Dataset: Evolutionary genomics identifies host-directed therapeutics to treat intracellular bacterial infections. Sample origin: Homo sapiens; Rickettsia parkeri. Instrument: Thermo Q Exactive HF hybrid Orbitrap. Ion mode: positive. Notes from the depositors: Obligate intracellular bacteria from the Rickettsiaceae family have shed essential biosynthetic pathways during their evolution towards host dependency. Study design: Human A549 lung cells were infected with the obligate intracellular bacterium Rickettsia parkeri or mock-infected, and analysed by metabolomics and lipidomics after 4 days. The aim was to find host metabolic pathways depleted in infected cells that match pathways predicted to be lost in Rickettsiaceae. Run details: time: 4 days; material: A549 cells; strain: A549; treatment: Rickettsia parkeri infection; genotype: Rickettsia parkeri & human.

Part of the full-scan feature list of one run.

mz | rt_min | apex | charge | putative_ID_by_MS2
168.1230 | 1.40 | 2.1e7 | 1 |
89.0597 | 1.40 | 3.8e6 | - |
123.0551 | 1.41 | 9.9e8 | 1 | Nicotinamide, C6H6N2O [M+H]+
124.0524 | 1.41 | 6.7e6 | 1 |
74.0964 | 1.41 | 5.5e6 | 1 |
102.0913 | 1.41 | 3.9e6 | - |
79.0212 | 1.42 | 3.1e7 | 1 |
112.1121 | 1.43 | 5.2e6 | - | C7H14N+
84.0808 | 1.43 | 3.4e6 | - |
102.1277 | 1.45 | 4.6e6 | - | C6H16N+
112.1121 | 1.46 | 6.0e6 | - | C7H14N+
139.9879 | 1.46 | 5.9e6 | - |
159.9691 | 1.46 | 5.3e6 | - |
74.0964 | 1.47 | 5.7e6 | - |
113.9637 | 1.48 | 6.5e6 | - |
141.9586 | 1.49 | 2.9e7 | - |
130.1589 | 1.50 | 1.1e9 | 1 |
131.1565 | 1.50 | 4.2e6 | 1 |
110.0200 | 1.52 | 1.7e7 | - |
141.9586 | 1.54 | 2.4e7 | - |
172.9563 | 1.56 | 6.3e6 | - |
97.9688 | 1.59 | 3.7e6 | - |
74.0964 | 1.61 | 4.9e6 | - |
130.1589 | 1.61 | 5.7e8 | - |
141.9586 | 1.63 | 2.1e7 | - |
98.5120 | 1.64 | 6.3e6 | - |
113.9637 | 1.65 | 4.2e6 | - |
74.0964 | 1.68 | 5.4e6 | - |
139.9879 | 1.68 | 5.2e6 | - |
139.0502 | 1.69 | 5.3e6 | 1 |
195.1227 | 1.70 | 1.4e7 | 1 |
110.0201 | 1.70 | 1.2e7 | - |
121.0397 | 1.70 | 2.8e6 | 1 |
130.1589 | 1.75 | 9.8e8 | 1 |
201.9756 | 1.76 | 3.9e6 | - |
241.0017 | 1.76 | 3.4e6 | - |
299.9124 | 1.76 | 3.1e6 | - |
130.1320 | 1.77 | 3.3e6 | - |
130.1538 | 1.78 | 7.0e6 | - |
130.1635 | 1.79 | 6.6e6 | - |
74.0964 | 1.81 | 5.2e6 | - |
199.9752 | 1.87 | 1.9e7 | - |
141.9586 | 1.88 | 1.4e7 | - |
131.1628 | 1.88 | 4.4e6 | - |
113.9637 | 1.90 | 3.2e6 | 1 |
298.0967 | 1.90 | 1.2e7 | 1 | 5'-methylthioadenosine, C11H15N5O3S [M+H]+
74.0964 | 1.94 | 5.5e6 | - |
141.9586 | 1.99 | 1.1e7 | - |
168.0655 | 1.99 | 4.9e6 | - | C8H10NO3+
74.0964 | 2.12 | 5.8e6 | 1 |
102.1277 | 2.16 | 3.5e6 | - | C6H16N+
102.1278 | 2.23 | 3.3e6 | - | C6H16N+
158.0270 | 2.24 | 3.2e6 | - |
141.9586 | 2.28 | 8.4e6 | - |
233.0954 | 2.30 | 1.4e7 | 1 | C9H17N2O3S+
112.1121 | 2.30 | 4.9e6 | - | C7H14N+
141.9586 | 2.33 | 9.7e6 | 1 |
110.0201 | 2.33 | 4.8e6 | - |
102.0550 | 2.36 | 9.0e6 | 1 |
112.1121 | 2.40 | 5.6e6 | - | C7H14N+
141.9586 | 2.43 | 9.4e6 | 1 |
112.1121 | 2.43 | 5.8e6 | - | C7H14N+
102.1278 | 2.48 | 3.4e6 | - |
112.1121 | 2.48 | 7.2e6 | 1 | C7H14N+
74.0965 | 2.48 | 5.5e6 | - |
102.0550 | 2.54 | 3.4e6 | - |
102.1278 | 2.54 | 3.3e6 | - |
141.9586 | 2.54 | 8.1e6 | - |
61.0398 | 2.54 | 4.1e6 | - |
130.1591 | 2.56 | 7.1e6 | 1 |
102.0550 | 2.56 | 3.6e6 | - |
164.0740 | 2.57 | 4.5e6 | 1 | Methionine methyl ester, C6H13NO2S [M+H]+
298.0967 | 2.60 | 3.0e6 | - | 5'-methylthioadenosine, C11H15N5O3S [M+H]+
102.0550 | 2.60 | 3.0e6 | - |
61.0398 | 2.62 | 1.2e7 | - |
74.0964 | 2.62 | 5.6e6 | - |
141.9586 | 2.63 | 7.3e6 | - |
61.0398 | 2.64 | 1.2e7 | - |
61.0398 | 2.69 | 1.3e7 | - |
146.1175 | 2.70 | 8.0e6 | 1 | C7H16NO2+
61.0398 | 2.72 | 1.4e7 | - |
176.0739 | 2.73 | 5.7e7 | 1 | C7H14NO2S+
74.0964 | 2.75 | 5.9e6 | - |
61.0398 | 2.76 | 1.4e7 | 1 |
201.9909 | 2.76 | 3.4e6 | - |
61.0398 | 2.79 | 1.4e7 | - |
74.0965 | 2.80 | 5.4e6 | - |
61.0398 | 2.84 | 8.8e6 | - |
141.9586 | 2.86 | 5.4e6 | - |
185.0969 | 2.87 | 3.3e6 | 1 |
61.0398 | 2.87 | 6.2e6 | - |
141.9586 | 2.94 | 5.5e6 | - |
102.1277 | 2.96 | 2.5e7 | 1 |
141.9586 | 2.97 | 5.5e6 | 1 |
141.9586 | 3.01 | 5.3e6 | - |
83.0604 | 3.07 | 2.8e6 | 1 |
176.0376 | 3.10 | 1.4e7 | 1 | C6H10NO3S+
74.0964 | 3.10 | 5.3e6 | - |
112.1121 | 3.10 | 3.8e6 | - | C7H14N+
141.9586 | 3.13 | 5.3e6 | - |
141.9586 | 3.15 | 5.1e6 | - |
112.1121 | 3.15 | 4.0e6 | - | C7H14N+
74.0964 | 3.19 | 5.6e6 | - |
74.0965 | 3.28 | 5.1e6 | - |
141.9586 | 3.30 | 4.2e6 | - |
196.1695 | 3.32 | 4.1e7 | 1 | C12H22NO+
198.1852 | 3.32 | 6.0e6 | - | C12H24NO+
74.0965 | 3.32 | 5.2e6 | - |
194.1539 | 3.32 | 3.0e6 | 1 | C12H20NO+
141.9586 | 3.34 | 4.1e6 | - |
220.1179 | 3.37 | 3.5e7 | 1 | pantothenic acid, C9H17NO5 [M+H]+
74.0965 | 3.47 | 4.9e6 | - |
139.0502 | 3.48 | 4.9e6 | - | Urocanic acid, C6H6N2O2 [M+H]+
141.9586 | 3.48 | 4.1e6 | - |
112.1121 | 3.48 | 4.1e6 | - | C7H14N+
141.9586 | 3.56 | 3.7e6 | - |
118.1226 | 3.61 | 3.9e6 | - | C6H16NO+
141.9586 | 3.62 | 3.5e6 | - |
118.1226 | 3.65 | 8.6e6 | - | C6H16NO+
74.0964 | 3.67 | 4.8e6 | - |
141.9586 | 3.69 | 3.2e6 | - |
118.1226 | 3.76 | 2.0e7 | 1 | C6H16NO+
233.0590 | 3.76 | 9.3e6 | 1 | C8H13N2O4S+
112.1121 | 3.76 | 3.9e6 | - | C7H14N+
118.0651 | 3.81 | 4.1e6 | - |
196.0968 | 3.89 | 2.7e6 | 1 | C10H14NO3+
141.9586 | 3.91 | 2.7e6 | - |
74.0964 | 3.91 | 4.4e6 | - |
74.0965 | 3.94 | 4.6e6 | - |
112.1121 | 3.94 | 4.1e6 | - | C7H14N+
141.9586 | 3.96 | 2.8e6 | - |
118.0651 | 3.96 | 4.6e6 | - |
130.0863 | 3.97 | 5.5e6 | - | C6H12NO2+
130.0863 | 4.00 | 9.3e6 | - | C6H12NO2+
112.1121 | 4.00 | 4.0e6 | - | C7H14N+
74.0964 | 4.03 | 4.8e6 | - |
130.0863 | 4.04 | 1.1e7 | - | C6H12NO2+
74.0964 | 4.05 | 5.0e6 | - |
112.1121 | 4.07 | 4.1e6 | - | C7H14N+
141.9586 | 4.11 | 2.8e6 | - |
141.9586 | 4.15 | 3.0e6 | - |
112.1121 | 4.16 | 4.3e6 | - | C7H14N+
217.1546 | 4.16 | 3.2e6 | 1 | C10H21N2O3+
102.1277 | 4.17 | 3.1e6 | - | C6H16N+
74.0964 | 4.20 | 5.4e6 | - |
141.9586 | 4.23 | 3.2e6 | - |
112.1121 | 4.25 | 4.7e6 | - | C7H14N+
112.1121 | 4.30 | 4.5e6 | - | C7H14N+
74.0964 | 4.30 | 2.3e7 | - |
118.0651 | 4.32 | 4.9e6 | - |
141.9586 | 4.32 | 3.8e6 | - |
112.1121 | 4.33 | 4.5e6 | - | C7H14N+
74.0964 | 4.37 | 4.7e7 | 1 |
112.1121 | 4.41 | 4.7e6 | - | C7H14N+
74.0964 | 4.42 | 5.2e7 | - |
141.9586 | 4.42 | 4.1e6 | - |
141.9586 | 4.45 | 4.0e6 | - |
203.1390 | 4.50 | 1.3e7 | 1 | C9H19N2O3+
112.1121 | 4.50 | 4.6e6 | - | C7H14N+
74.0964 | 4.53 | 6.1e7 | - |
112.1120 | 4.53 | 5.1e6 | - | C7H14N+
300.1916 | 4.53 | 4.8e6 | 1 | C14H26N3O4+
118.0651 | 4.55 | 4.5e6 | - |
141.9586 | 4.55 | 4.4e6 | 1 |
74.0964 | 4.57 | 5.9e7 | 1 |
74.0964 | 4.60 | 6.9e7 | 1 |
141.9586 | 4.60 | 4.6e6 | - |
74.0964 | 4.61 | 6.0e7 | 1 |
112.1120 | 4.61 | 5.5e6 | - | C7H14N+
74.0964 | 4.63 | 4.8e7 | 1 |
141.9586 | 4.64 | 4.3e6 | - |
112.1121 | 4.65 | 5.7e6 | - | C7H14N+
136.0618 | 4.66 | 5.4e6 | 1 | C5H6N5+
137.0457 | 4.66 | 8.6e6 | - |
118.1226 | 4.66 | 4.3e6 | - |
141.9586 | 4.69 | 4.4e6 | - |
112.1121 | 4.71 | 5.9e6 | - | C7H14N+
136.0618 | 4.73 | 3.8e6 | - | C5H6N5+
100.1121 | 4.75 | 7.2e6 | 1 | C6H14N+
118.0651 | 4.76 | 4.9e6 | - |
141.9586 | 4.77 | 4.2e6 | - |
137.0457 | 4.77 | 1.0e8 | 1 |
134.0811 | 4.77 | 2.9e6 | - | C5H12NO3+
136.0617 | 4.79 | 4.7e6 | - | C5H6N5+
118.0651 | 4.80 | 5.6e6 | - |
118.1226 | 4.81 | 1.0e7 | 1 |
102.1278 | 4.81 | 4.5e6 | - | C6H16N+
134.0811 | 4.82 | 3.6e6 | - | C5H12NO3+
114.0662 | 4.86 | 3.9e7 | - |
104.0705 | 4.86 | 5.0e6 | - |
136.0618 | 4.86 | 4.3e6 | - | C5H6N5+
83.0604 | 4.86 | 3.1e6 | - |
84.0808 | 4.86 | 2.8e6 | - |
104.0706 | 4.89 | 4.9e6 | - |
117.0850 | 4.90 | 2.7e7 | - |
137.0457 | 4.91 | 1.2e8 | - |
84.0808 | 4.92 | 3.4e6 | - |
102.1278 | 4.93 | 4.9e6 | - | C6H16N+
134.0811 | 4.93 | 4.6e6 | - |
104.0706 | 4.93 | 6.4e6 | 1 |
